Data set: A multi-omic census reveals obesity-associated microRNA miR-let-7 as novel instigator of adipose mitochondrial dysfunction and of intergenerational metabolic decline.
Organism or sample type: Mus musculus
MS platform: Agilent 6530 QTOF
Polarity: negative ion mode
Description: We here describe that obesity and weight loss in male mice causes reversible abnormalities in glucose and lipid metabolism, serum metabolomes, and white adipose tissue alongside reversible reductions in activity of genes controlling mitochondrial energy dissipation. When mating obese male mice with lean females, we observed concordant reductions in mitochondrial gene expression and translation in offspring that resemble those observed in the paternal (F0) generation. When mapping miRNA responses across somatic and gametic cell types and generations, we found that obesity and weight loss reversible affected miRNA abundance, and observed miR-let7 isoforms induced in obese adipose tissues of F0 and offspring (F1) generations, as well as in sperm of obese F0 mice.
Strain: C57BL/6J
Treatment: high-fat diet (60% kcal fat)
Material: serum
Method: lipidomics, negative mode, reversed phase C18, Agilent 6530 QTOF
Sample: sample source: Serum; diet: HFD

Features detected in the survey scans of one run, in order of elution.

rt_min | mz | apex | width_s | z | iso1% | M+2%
7.77 | 300.013 | 2.2e3 | 61 | - | - | -
7.77 | 718.616 | 1.7e3 | 10 | 1 | 55 | -
7.77 | 669.614 | 1.5e3 | 7 | - | - | -
7.77 | 203.031 | 1.5e3 | 60 | - | - | -
7.78 | 1010.757 | 2.4e3 | 7 | 1 | 68 | -
7.78 | 772.665 | 1.8e3 | 6 | 1 | 55 | 38
7.78 | 812.609 | 1.8e3 | 5 | 1 | 73 | -
7.78 | 784.621 | 1.5e3 | 7 | - | - | -
7.78 | 678.620 | 1.1e3 | 3 | - | - | -
7.79 | 305.219 | 2.4e3 | 42 | - | - | -
7.79 | 832.623 | 2.0e3 | 7 | 1 | 54 | -
7.80 | 986.758 | 2.7e3 | 8 | 1 | 83 | -
7.80 | 352.216 | 1.3e3 | 24 | - | - | -
7.80 | 325.187 | 1.2e3 | 38 | - | - | -
7.80 | 319.233 | 1.2e3 | 49 | - | - | -
7.81 | 668.611 | 3.3e3 | 14 | - | - | -
7.81 | 415.310 | 1.6e3 | 65 | - | - | -
7.81 | 134.050 | 1.2e3 | 35 | - | - | -
7.81 | 797.042 | 1.2e3 | 7 | - | - | -
7.81 | 284.272 | 1.1e3 | 30 | - | - | -
7.82 | 337.236 | 1.7e3 | 6 | - | - | -
7.82 | 695.627 | 1.3e3 | 5 | - | - | -
7.83 | 337.233 | 1.4e3 | 18 | - | - | -
7.84 | 532.475 | 2.8e3 | 8 | - | - | -
7.84 | 321.004 | 1.5e3 | 8 | - | - | -
7.84 | 449.002 | 1.5e3 | 53 | - | - | -
7.84 | 678.633 | 1.2e3 | 10 | - | - | -
7.85 | 223.143 | 2.3e3 | 10 | - | - | -
7.85 | 834.636 | 1.2e3 | 8 | - | - | -
7.86 | 876.839 | 1.1e3 | 8 | - | - | -
7.86 | 59.080 | 3.4e3 | 5 | - | - | -
7.86 | 738.659 | 2.8e3 | 12 | 1 | 58 | -
7.86 | 447.030 | 1.1e3 | 4 | - | - | -
7.91 | 269.249 | 1.4e3 | 14 | - | - | -
7.92 | 217.126 | 2.3e3 | 6 | - | - | -
7.92 | 248.967 | 1.9e3 | 4 | - | - | -
7.92 | 337.233 | 1.3e3 | 12 | - | - | -
7.92 | 367.006 | 1.1e3 | 10 | - | - | -
7.93 | 684.972 | 1.2e3 | 8 | - | - | -
7.95 | 101.002 | 1.7e3 | 10 | - | - | -
7.96 | 59.080 | 3.6e3 | 6 | - | - | -
7.97 | 174.008 | 1.4e3 | 5 | - | - | -
7.97 | 365.032 | 1.3e3 | 28 | - | - | -
7.98 | 447.035 | 1.3e3 | 14 | - | - | -
7.99 | 376.104 | 1.5e3 | 6 | - | - | -
7.99 | 765.632 | 1.3e3 | 7 | - | - | -
8.00 | 155.033 | 1.2e3 | 10 | - | - | -
8.01 | 240.982 | 1.2e3 | 6 | - | - | -
8.01 | 159.081 | 1.5e3 | 14 | - | - | -
8.01 | 297.085 | 1.2e3 | 9 | - | - | -
8.01 | 375.181 | 1.2e3 | 12 | - | - | -
8.01 | 352.216 | 1.1e3 | 39 | - | - | -
8.02 | 101.006 | 1.9e3 | 5 | - | - | -
8.03 | 155.010 | 2.0e3 | 9 | - | - | -
8.03 | 138.023 | 1.4e3 | 22 | - | - | -
8.03 | 182.992 | 1.3e3 | 8 | - | - | -
8.04 | 723.669 | 1.5e3 | 9 | - | - | -
8.04 | 403.012 | 1.4e3 | 4 | - | - | -
8.04 | 241.220 | 1.2e3 | 19 | - | - | -
8.04 | 195.084 | 1.1e3 | 4 | - | - | -
8.05 | 113.075 | 2.5e3 | 6 | - | - | -
8.05 | 284.998 | 1.2e3 | 8 | - | - | -
8.05 | 628.023 | 1.2e3 | 35 | - | - | -
8.06 | 283.037 | 2.1e3 | 31 | - | - | -
8.06 | 269.093 | 1.5e3 | 22 | - | - | -
8.06 | 171.101 | 1.3e3 | 3 | - | - | -
8.06 | 523.006 | 1.1e3 | 21 | - | - | -
8.06 | 423.141 | 1.1e3 | 4 | - | - | -
8.06 | 737.620 | 2.7e3 | 6 | - | - | -
8.06 | 622.615 | 2.7e3 | 6 | 1 | 54 | -
8.06 | 722.666 | 2.4e3 | 9 | - | - | -
8.06 | 202.035 | 1.4e3 | 9 | - | - | -
8.07 | 233.034 | 1.5e3 | 6 | - | - | -
8.07 | 225.021 | 1.4e3 | 6 | - | - | -
8.09 | 686.611 | 2.3e3 | 10 | - | - | -
8.09 | 101.003 | 1.9e3 | 5 | - | - | -
8.10 | 59.080 | 3.4e3 | 8 | - | - | -
8.10 | 217.126 | 2.5e3 | 5 | - | - | -
8.10 | 664.626 | 2.3e3 | 8 | 1 | 68 | -
8.10 | 449.003 | 1.7e3 | 19 | - | - | -
8.10 | 731.640 | 1.5e3 | 9 | - | - | -
8.10 | 710.025 | 1.2e3 | 27 | - | - | -
8.11 | 219.013 | 1.3e3 | 5 | - | - | -
8.12 | 288.019 | 1.5e3 | 14 | - | - | -
8.13 | 786.679 | 2.5e3 | 8 | 1 | 59 | -
8.13 | 225.015 | 1.5e3 | 4 | - | - | -
8.13 | 155.033 | 1.3e3 | 2 | - | - | -
8.14 | 762.624 | 2.5e3 | 7 | 1 | 49 | -
8.14 | 113.075 | 2.4e3 | 3 | - | - | -
8.14 | 529.649 | 1.6e3 | 4 | - | - | -
8.14 | 240.986 | 1.2e3 | 2 | - | - | -
8.14 | 732.632 | 1.1e3 | 15 | - | - | -
8.15 | 738.659 | 1.4e3 | 10 | - | - | -
8.15 | 155.006 | 2.4e3 | 12 | - | - | -
8.15 | 221.001 | 1.8e3 | 22 | - | - | -
8.15 | 755.661 | 1.1e3 | 10 | - | - | -
8.16 | 217.126 | 2.4e3 | 8 | - | - | -
8.16 | 692.653 | 2.2e3 | 5 | 1 | 48 | -
8.16 | 806.651 | 1.8e3 | 8 | 1 | 52 | -
8.17 | 265.152 | 3.0e3 | 23 | - | - | -
8.17 | 269.251 | 1.2e3 | 7 | - | - | -
8.17 | 311.173 | 1.2e3 | 16 | - | - | -
8.17 | 423.141 | 1.1e3 | 7 | - | - | -
8.17 | 240.102 | 1.1e3 | 18 | - | - | -
8.17 | 238.999 | 1.1e3 | 7 | - | - | -
8.18 | 101.007 | 2.0e3 | 10 | - | - | -
8.18 | 307.033 | 1.2e3 | 4 | - | - | -
8.18 | 284.994 | 1.1e3 | 3 | - | - | -
8.19 | 171.101 | 1.1e3 | 9 | - | - | -
8.20 | 365.034 | 1.4e3 | 7 | - | - | -
8.20 | 202.035 | 1.3e3 | 9 | - | - | -
8.20 | 447.028 | 1.2e3 | 5 | - | - | -
8.20 | 401.137 | 1.2e3 | 9 | - | - | -
8.21 | 499.038 | 1.1e3 | 18 | - | - | -
8.22 | 179.059 | 1.4e3 | 13 | - | - | -
8.22 | 751.010 | 1.3e3 | 88 | - | - | -
8.23 | 309.177 | 2.1e3 | 6 | - | - | -
8.23 | 523.002 | 1.1e3 | 16 | - | - | -
8.23 | 239.005 | 1.1e3 | 10 | - | - | -
8.25 | 321.005 | 1.9e3 | 27 | - | - | -
8.25 | 219.010 | 1.7e3 | 17 | - | - | -
8.25 | 337.233 | 1.4e3 | 22 | - | - | -
8.25 | 720.651 | 1.3e3 | 10 | - | - | -
8.25 | 1039.791 | 1.1e3 | 7 | - | - | -
8.26 | 1014.788 | 2.6e3 | 16 | 1 | 81 | 34
8.26 | 669.012 | 1.3e3 | 3 | - | - | -
8.27 | 353.207 | 1.9e3 | 50 | - | - | -
8.27 | 160.064 | 1.2e3 | 20 | - | - | -
8.27 | 367.359 | 1.1e3 | 30 | - | - | -
8.28 | 1038.792 | 1.4e3 | 7 | - | - | -
8.29 | 113.074 | 2.7e3 | 6 | - | - | -
8.29 | 367.003 | 1.2e3 | 11 | - | - | -
8.30 | 269.091 | 1.8e3 | 13 | - | - | -
8.30 | 159.080 | 1.7e3 | 9 | - | - | -
8.30 | 160.979 | 1.7e3 | 77 | - | - | -
8.30 | 203.031 | 1.7e3 | 39 | - | - | -
8.30 | 325.185 | 1.2e3 | 13 | - | - | -
8.31 | 155.009 | 2.1e3 | 4 | - | - | -
8.31 | 449.007 | 1.9e3 | 10 | - | - | -
8.31 | 499.174 | 1.4e3 | 64 | - | - | -
8.32 | 403.008 | 1.9e3 | 76 | - | - | -
8.32 | 138.025 | 1.4e3 | 22 | - | - | -
8.32 | 297.087 | 1.3e3 | 20 | - | - | -
8.32 | 965.999 | 1.3e3 | 59 | - | - | -
8.33 | 240.102 | 1.2e3 | 11 | - | - | -
8.34 | 567.013 | 1.4e3 | 16 | - | - | -
8.34 | 451.452 | 1.3e3 | 7 | - | - | -
8.34 | 523.004 | 1.2e3 | 21 | - | - | -
8.34 | 202.034 | 1.1e3 | 5 | - | - | -
8.34 | 401.139 | 1.1e3 | 6 | - | - | -
8.35 | 477.469 | 2.5e3 | 7 | 1 | 32 | -
8.35 | 171.103 | 1.1e3 | 4 | - | - | -
8.36 | 673.611 | 1.6e3 | 8 | - | - | -
8.36 | 269.248 | 1.3e3 | 18 | - | - | -
8.37 | 174.006 | 1.8e3 | 23 | - | - | -
8.37 | 743.653 | 1.5e3 | 10 | - | - | -
8.37 | 447.036 | 1.4e3 | 11 | - | - | -
8.37 | 299.146 | 1.2e3 | 4 | - | - | -
8.38 | 750.627 | 2.6e3 | 6 | 1 | 55 | -
8.38 | 699.631 | 1.9e3 | 7 | 1 | 55 | -
8.39 | 305.218 | 2.4e3 | 23 | - | - | -
8.39 | 795.657 | 1.5e3 | 5 | - | - | -
8.39 | 717.636 | 1.3e3 | 9 | - | - | -
8.39 | 770.678 | 1.3e3 | 12 | - | - | -
8.39 | 288.018 | 1.3e3 | 5 | - | - | -
8.39 | 746.645 | 1.3e3 | 12 | 1 | 52 | 60
8.40 | 674.612 | 1.4e3 | 10 | - | - | -
8.40 | 155.004 | 2.5e3 | 21 | - | - | -
8.40 | 678.641 | 1.4e3 | 7 | - | - | -
8.40 | 179.062 | 1.3e3 | 13 | - | - | -
8.41 | 824.661 | 1.5e3 | 8 | 1 | 59 | -
8.41 | 546.021 | 1.4e3 | 47 | - | - | -
8.41 | 423.144 | 1.3e3 | 3 | - | - | -
8.41 | 181.074 | 1.2e3 | 43 | - | - | -
8.41 | 387.213 | 1.1e3 | 4 | - | - | -
8.42 | 794.650 | 3.1e3 | 9 | 1 | 46 | 28
8.42 | 716.634 | 2.7e3 | 10 | - | - | -
8.42 | 101.004 | 2.1e3 | 31 | - | - | -
8.43 | 288.015 | 1.4e3 | 5 | - | - | -
8.43 | 523.012 | 1.2e3 | 4 | - | - | -
8.43 | 766.690 | 1.2e3 | 14 | 1 | 79 | -
8.44 | 225.017 | 1.4e3 | 14 | - | - | -
8.46 | 155.033 | 1.4e3 | 5 | - | - | -
8.46 | 447.026 | 1.3e3 | 6 | - | - | -
8.47 | 684.979 | 1.3e3 | 52 | - | - | -
8.47 | 138.023 | 1.2e3 | 9 | - | - | -
8.47 | 686.999 | 1.1e3 | 12 | - | - | -
8.48 | 684.811 | 2.2e3 | 6 | - | - | -
8.48 | 321.003 | 1.9e3 | 6 | - | - | -
8.49 | 223.144 | 2.3e3 | 14 | - | - | -
8.49 | 337.237 | 1.4e3 | 9 | - | - | -
8.49 | 234.980 | 1.2e3 | 33 | - | - | -
8.49 | 833.011 | 1.2e3 | 65 | - | - | -
8.50 | 367.004 | 1.6e3 | 6 | - | - | -
8.51 | 301.011 | 1.4e3 | 26 | - | - | -
8.51 | 297.089 | 1.4e3 | 7 | - | - | -
8.51 | 233.034 | 1.4e3 | 47 | - | - | -
8.51 | 202.039 | 1.2e3 | 10 | - | - | -
8.52 | 441.003 | 1.5e3 | 45 | - | - | -
8.52 | 710.016 | 1.4e3 | 8 | - | - | -
8.53 | 113.074 | 2.6e3 | 12 | - | - | -
8.53 | 365.032 | 1.5e3 | 22 | - | - | -
8.53 | 269.250 | 1.3e3 | 15 | - | - | -
8.53 | 299.151 | 1.2e3 | 3 | - | - | -
8.54 | 269.093 | 1.6e3 | 20 | - | - | -
8.54 | 319.233 | 1.1e3 | 31 | - | - | -
8.54 | 552.042 | 1.3e3 | 6 | - | - | -
8.54 | 146.974 | 1.1e3 | 7 | - | - | -
8.55 | 288.019 | 1.4e3 | 4 | - | - | -
8.55 | 151.005 | 1.3e3 | 9 | - | - | -
8.55 | 487.307 | 1.1e3 | 55 | - | - | -
8.55 | 466.313 | 1.1e3 | 11 | - | - | -
8.56 | 337.232 | 1.3e3 | 11 | - | - | -
8.57 | 225.022 | 1.5e3 | 10 | - | - | -
8.57 | 526.991 | 1.3e3 | 52 | - | - | -
8.57 | 325.186 | 1.1e3 | 38 | - | - | -
8.57 | 690.997 | 1.1e3 | 53 | - | - | -
8.59 | 121.034 | 1.7e3 | 24 | - | - | -
8.59 | 101.008 | 2.2e3 | 4 | - | - | -
8.60 | 309.181 | 1.9e3 | 5 | - | - | -
8.61 | 195.084 | 1.3e3 | 3 | - | - | -
8.61 | 234.981 | 1.2e3 | 3 | - | - | -
8.61 | 401.137 | 1.1e3 | 9 | - | - | -
8.61 | 375.182 | 1.1e3 | 23 | - | - | -
8.62 | 321.003 | 2.0e3 | 3 | - | - | -
8.63 | 1041.814 | 1.5e3 | 6 | - | - | -
8.63 | 750.695 | 1.1e3 | 11 | 1 | 68 | -
8.63 | 142.120 | 1.1e3 | 13 | - | - | -
8.64 | 217.126 | 2.5e3 | 12 | - | - | -
8.64 | 341.114 | 1.9e3 | 55 | - | - | -
8.64 | 335.038 | 1.8e3 | 60 | - | - | -
8.64 | 225.017 | 1.5e3 | 9 | - | - | -
8.65 | 283.036 | 2.8e3 | 50 | - | - | -
8.65 | 1040.809 | 1.9e3 | 6 | - | - | -
8.65 | 219.010 | 1.6e3 | 22 | - | - | -
8.65 | 383.177 | 1.2e3 | 53 | - | - | -
8.66 | 567.013 | 1.3e3 | 21 | - | - | -
8.66 | 724.998 | 1.2e3 | 33 | - | - | -
8.66 | 182.992 | 1.1e3 | 18 | - | - | -
8.67 | 723.670 | 2.3e3 | 12 | - | - | -
8.67 | 447.028 | 1.3e3 | 11 | - | - | -
8.67 | 352.216 | 1.2e3 | 34 | - | - | -
8.68 | 764.640 | 2.7e3 | 7 | 1 | 64 | -
8.68 | 713.644 | 2.7e3 | 7 | 1 | 50 | -
8.68 | 240.981 | 1.3e3 | 39 | - | - | -
8.68 | 809.668 | 1.3e3 | 9 | - | - | -
8.68 | 499.033 | 1.2e3 | 16 | - | - | -
8.69 | 113.075 | 2.7e3 | 8 | - | - | -
8.69 | 1016.807 | 1.8e3 | 14 | 1 | 83 | -
8.69 | 1042.821 | 1.3e3 | 11 | 1 | 72 | -
8.69 | 809.674 | 1.2e3 | 4 | - | - | -
8.69 | 253.038 | 1.6e3 | 8 | - | - | -
8.69 | 155.032 | 1.2e3 | 4 | - | - | -
8.70 | 692.657 | 2.1e3 | 12 | - | - | -
8.70 | 757.669 | 1.5e3 | 9 | 1 | 60 | -
8.70 | 423.137 | 1.3e3 | 17 | - | - | -
8.70 | 478.993 | 1.3e3 | 60 | - | - | -
8.71 | 730.647 | 2.0e3 | 9 | 1 | 51 | 52
8.71 | 1018.822 | 1.3e3 | 14 | 1 | 54 | -
8.71 | 387.193 | 1.1e3 | 4 | - | - | -
8.72 | 780.710 | 1.8e3 | 11 | 1 | 64 | -
8.72 | 221.004 | 1.7e3 | 13 | - | - | -
8.72 | 179.059 | 1.6e3 | 10 | - | - | -
8.73 | 808.666 | 2.3e3 | 10 | - | - | -
8.73 | 628.023 | 1.5e3 | 45 | 1 | 46 | -
8.73 | 202.034 | 1.2e3 | 10 | - | - | -
8.73 | 454.121 | 1.4e3 | 41 | - | - | -
8.73 | 195.086 | 1.3e3 | 5 | - | - | -
8.73 | 693.659 | 1.1e3 | 12 | - | - | -
8.74 | 307.031 | 1.3e3 | 30 | - | - | -
8.74 | 299.152 | 1.2e3 | 5 | - | - | -
8.75 | 698.626 | 1.3e3 | 12 | - | - | -
8.76 | 155.005 | 2.6e3 | 29 | - | - | -
8.76 | 226.000 | 1.1e3 | 26 | - | - | -
8.77 | 269.092 | 2.2e3 | 4 | - | - | -
8.77 | 181.074 | 1.3e3 | 21 | - | - | -
8.77 | 337.232 | 1.3e3 | 6 | - | - | -
8.77 | 285.011 | 1.1e3 | 3 | - | - | -
8.78 | 155.008 | 2.2e3 | 7 | - | - | -
8.78 | 227.205 | 1.3e3 | 69 | - | - | -
8.78 | 687.002 | 1.1e3 | 10 | - | - | -
8.78 | 240.100 | 1.2e3 | 7 | - | - | -
8.79 | 422.135 | 2.8e3 | 52 | - | - | -
8.79 | 353.207 | 1.6e3 | 33 | - | - | -
8.79 | 311.170 | 1.2e3 | 15 | - | - | -
8.80 | 376.105 | 2.0e3 | 110 | - | - | -
8.80 | 101.022 | 1.5e3 | 8 | - | - | -
8.80 | 731.006 | 1.1e3 | 10 | - | - | -
8.81 | 160.979 | 1.8e3 | 16 | - | - | -
8.81 | 397.230 | 1.3e3 | 59 | - | - | -
8.81 | 401.139 | 1.2e3 | 14 | - | - | -
8.83 | 642.995 | 1.3e3 | 7 | - | - | -
8.83 | 311.175 | 1.2e3 | 9 | - | - | -
8.84 | 430.159 | 1.2e3 | 37 | - | - | -
8.84 | 403.122 | 1.2e3 | 36 | - | - | -
8.84 | 160.064 | 1.2e3 | 25 | - | - | -
8.85 | 225.018 | 1.5e3 | 4 | - | - | -
8.85 | 182.992 | 1.2e3 | 9 | - | - | -
8.88 | 520.967 | 1.2e3 | 16 | - | - | -
8.89 | 797.040 | 1.6e3 | 46 | - | - | -
8.90 | 305.167 | 1.8e3 | 2 | - | - | -
8.90 | 523.009 | 1.6e3 | 11 | - | - | -
8.90 | 202.034 | 1.3e3 | 18 | - | - | -
8.90 | 146.974 | 1.1e3 | 15 | - | - | -
8.90 | 242.068 | 1.1e3 | 8 | - | - | -
8.91 | 101.003 | 2.0e3 | 7 | - | - | -
8.91 | 335.036 | 1.4e3 | 4 | - | - | -
8.91 | 198.979 | 1.2e3 | 15 | - | - | -
8.92 | 209.008 | 3.1e3 | 284 | - | - | -
8.92 | 160.977 | 1.4e3 | 4 | - | - | -
8.92 | 499.039 | 1.2e3 | 8 | - | - | -
8.92 | 833.007 | 1.2e3 | 6 | - | - | -
8.93 | 725.684 | 1.3e3 | 12 | - | - | -
8.93 | 269.250 | 1.2e3 | 16 | - | - | -
8.93 | 239.002 | 1.2e3 | 17 | - | - | -
8.93 | 284.271 | 1.1e3 | 22 | - | - | -
8.94 | 447.033 | 1.5e3 | 11 | - | - | -
8.95 | 253.035 | 1.8e3 | 90 | - | - | -
8.95 | 852.692 | 1.4e3 | 8 | - | - | -
8.95 | 642.996 | 1.2e3 | 24 | - | - | -
8.95 | 337.231 | 1.2e3 | 9 | - | - | -
8.96 | 421.161 | 1.6e3 | 22 | - | - | -
8.96 | 983.007 | 1.6e3 | 59 | - | - | -
8.96 | 233.032 | 1.2e3 | 6 | - | - | -
8.96 | 774.675 | 1.2e3 | 10 | - | - | -
8.97 | 706.670 | 1.2e3 | 8 | 1 | 60 | -
8.97 | 240.102 | 1.3e3 | 18 | - | - | -
8.97 | 307.026 | 1.2e3 | 7 | - | - | -
8.98 | 221.001 | 1.8e3 | 12 | - | - | -
8.98 | 768.709 | 1.7e3 | 10 | 1 | 67 | -
8.98 | 195.086 | 1.3e3 | 15 | - | - | -
8.98 | 389.030 | 1.2e3 | 5 | - | - | -
8.99 | 359.001 | 2.6e3 | 75 | - | - | -
9.00 | 225.020 | 1.7e3 | 10 | - | - | -
9.01 | 708.680 | 1.6e3 | 5 | - | - | -
9.01 | 447.036 | 1.4e3 | 8 | - | - | -
9.02 | 505.502 | 2.7e3 | 6 | 1 | 46 | -
9.02 | 198.982 | 1.3e3 | 5 | - | - | -
9.02 | 160.979 | 1.9e3 | 25 | - | - | -
9.02 | 421.162 | 1.6e3 | 6 | - | - | -
9.02 | 195.090 | 1.3e3 | 4 | - | - | -
9.02 | 98.944 | 1.3e3 | 61 | - | - | -
9.02 | 311.174 | 1.3e3 | 10 | - | - | -
9.03 | 983.000 | 1.4e3 | 3 | - | - | -
9.04 | 297.087 | 1.7e3 | 42 | - | - | -
9.04 | 958.970 | 1.1e3 | 33 | - | - | -
9.05 | 219.009 | 1.6e3 | 13 | - | - | -
9.05 | 489.289 | 1.2e3 | 3 | - | - | -
9.06 | 160.061 | 1.2e3 | 2 | - | - | -
9.06 | 319.233 | 1.1e3 | 25 | - | - | -
9.07 | 240.983 | 1.5e3 | 20 | - | - | -
9.07 | 520.962 | 1.2e3 | 6 | - | - | -
9.07 | 485.012 | 1.6e3 | 19 | - | - | -
9.08 | 478.992 | 1.2e3 | 7 | - | - | -
9.09 | 736.682 | 1.8e3 | 10 | 1 | 54 | -
9.09 | 182.993 | 1.2e3 | 12 | - | - | -
9.10 | 401.138 | 1.1e3 | 13 | - | - | -
9.11 | 367.003 | 1.6e3 | 31 | - | - | -
9.11 | 602.978 | 1.3e3 | 73 | - | - | -
9.11 | 489.290 | 1.2e3 | 3 | - | - | -
9.12 | 269.092 | 2.0e3 | 23 | - | - | -
9.12 | 367.009 | 1.2e3 | 6 | - | - | -
9.12 | 708.671 | 1.1e3 | 11 | - | - | -
9.12 | 282.981 | 1.1e3 | 6 | - | - | -
9.14 | 219.012 | 1.3e3 | 5 | - | - | -
9.15 | 223.144 | 2.6e3 | 4 | - | - | -
9.15 | 151.002 | 1.5e3 | 65 | - | - | -
9.15 | 983.010 | 1.5e3 | 18 | - | - | -
9.16 | 965.997 | 1.2e3 | 31 | - | - | -
9.17 | 464.015 | 2.1e3 | 3 | - | - | -
9.17 | 417.038 | 1.5e3 | 66 | - | - | -
9.17 | 454.122 | 1.5e3 | 76 | - | - | -
9.17 | 277.188 | 1.9e3 | 96 | - | - | -
9.17 | 560.993 | 1.1e3 | 36 | - | - | -
9.18 | 217.125 | 2.6e3 | 8 | - | - | -
9.18 | 307.031 | 1.4e3 | 3 | - | - | -
9.18 | 227.205 | 1.2e3 | 27 | - | - | -
9.19 | 240.985 | 1.2e3 | 5 | - | - | -
9.19 | 499.041 | 1.1e3 | 6 | - | - | -
9.20 | 233.030 | 1.4e3 | 4 | - | - | -
9.20 | 478.997 | 1.2e3 | 5 | - | - | -
9.20 | 142.119 | 1.1e3 | 11 | - | - | -
9.21 | 752.714 | 2.7e3 | 7 | 1 | 55 | -
9.21 | 441.002 | 1.7e3 | 38 | - | - | -
9.21 | 253.039 | 1.6e3 | 7 | - | - | -
9.21 | 487.307 | 1.2e3 | 34 | - | - | -
9.22 | 546.021 | 1.7e3 | 43 | - | - | -
9.22 | 489.289 | 1.6e3 | 2 | - | - | -
9.22 | 219.009 | 1.4e3 | 5 | - | - | -
9.22 | 608.994 | 1.4e3 | 43 | - | - | -
9.22 | 182.995 | 1.2e3 | 9 | - | - | -
9.23 | 782.723 | 2.7e3 | 10 | - | - | -
9.23 | 155.007 | 2.5e3 | 3 | - | - | -
9.23 | 159.081 | 2.0e3 | 2 | - | - | -
9.23 | 758.677 | 1.5e3 | 8 | - | - | -
9.23 | 720.688 | 1.4e3 | 6 | 1 | 56 | -
9.23 | 438.972 | 1.3e3 | 26 | - | - | -
9.23 | 605.005 | 1.2e3 | 43 | - | - | -
9.23 | 378.103 | 1.1e3 | 41 | - | - | -
9.24 | 523.005 | 1.4e3 | 25 | - | - | -
